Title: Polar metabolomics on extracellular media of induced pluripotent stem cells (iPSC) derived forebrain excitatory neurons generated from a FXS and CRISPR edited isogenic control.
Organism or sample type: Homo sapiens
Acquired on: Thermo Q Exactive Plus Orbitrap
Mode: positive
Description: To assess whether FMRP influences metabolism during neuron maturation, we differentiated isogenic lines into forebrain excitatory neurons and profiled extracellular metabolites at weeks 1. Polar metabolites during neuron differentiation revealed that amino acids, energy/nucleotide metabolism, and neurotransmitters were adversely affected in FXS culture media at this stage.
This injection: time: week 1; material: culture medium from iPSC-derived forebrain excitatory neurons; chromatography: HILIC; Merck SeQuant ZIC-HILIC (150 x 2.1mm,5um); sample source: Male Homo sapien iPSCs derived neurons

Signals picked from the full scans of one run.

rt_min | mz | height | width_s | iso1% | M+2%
14.16 | 118.083 | 6.6e4 | 20 | - | -
14.16 | 140.069 | 3.4e4 | 131 | - | -
14.16 | 200.165 | 1.9e4 | 13 | - | -
14.18 | 238.144 | 1.7e4 | 12 | - | -
14.21 | 70.066 | 3.4e5 | 12 | - | -
14.21 | 147.113 | 1.9e5 | 10 | - | -
14.21 | 118.082 | 7.8e4 | 28 | - | -
14.21 | 128.101 | 3.3e4 | 35 | - | -
14.21 | 107.049 | 2.4e4 | 25 | - | -
14.21 | 195.138 | 2.4e4 | 55 | - | -
14.23 | 123.081 | 2.9e4 | 106 | - | -
14.26 | 74.118 | 2.6e4 | 45 | - | -
14.26 | 261.946 | 2.6e4 | 83 | - | -
14.26 | 174.113 | 2.4e4 | 9 | - | -
14.26 | 373.322 | 2.4e4 | 10 | - | -
14.26 | 116.127 | 2.1e4 | 29 | - | -
14.26 | 164.115 | 2.1e4 | 15 | - | -
14.26 | 213.216 | 1.8e4 | 17 | - | -
14.28 | 134.071 | 3.1e4 | 84 | - | -
14.28 | 153.091 | 2.9e4 | 7 | - | -
14.28 | 185.128 | 2.8e4 | 49 | - | -
14.28 | 149.082 | 2.8e4 | 39 | - | -
14.28 | 291.640 | 2.7e4 | 12 | - | -
14.28 | 200.201 | 2.4e4 | 20 | - | -
14.28 | 129.070 | 2.1e4 | 22 | - | -
14.28 | 188.941 | 2.0e4 | 28 | - | -
14.30 | 283.165 | 2.8e4 | 25 | - | -
14.30 | 405.199 | 2.3e4 | 17 | - | -
14.30 | 125.986 | 2.1e4 | 22 | - | -
14.33 | 127.098 | 3.6e5 | 32 | - | -
14.33 | 70.066 | 3.5e5 | 17 | - | -
14.33 | 74.099 | 1.3e5 | 29 | - | -
14.33 | 196.133 | 2.3e4 | 35 | - | -
14.33 | 119.049 | 2.3e4 | 12 | - | -
14.33 | 212.986 | 2.2e4 | 13 | - | -
14.33 | 300.645 | 2.1e4 | 15 | - | -
14.33 | 220.040 | 2.0e4 | 10 | - | -
14.33 | 142.098 | 1.8e4 | 19 | - | -
14.35 | 145.108 | 4.7e4 | 110 | - | -
14.35 | 212.033 | 2.7e4 | 49 | - | -
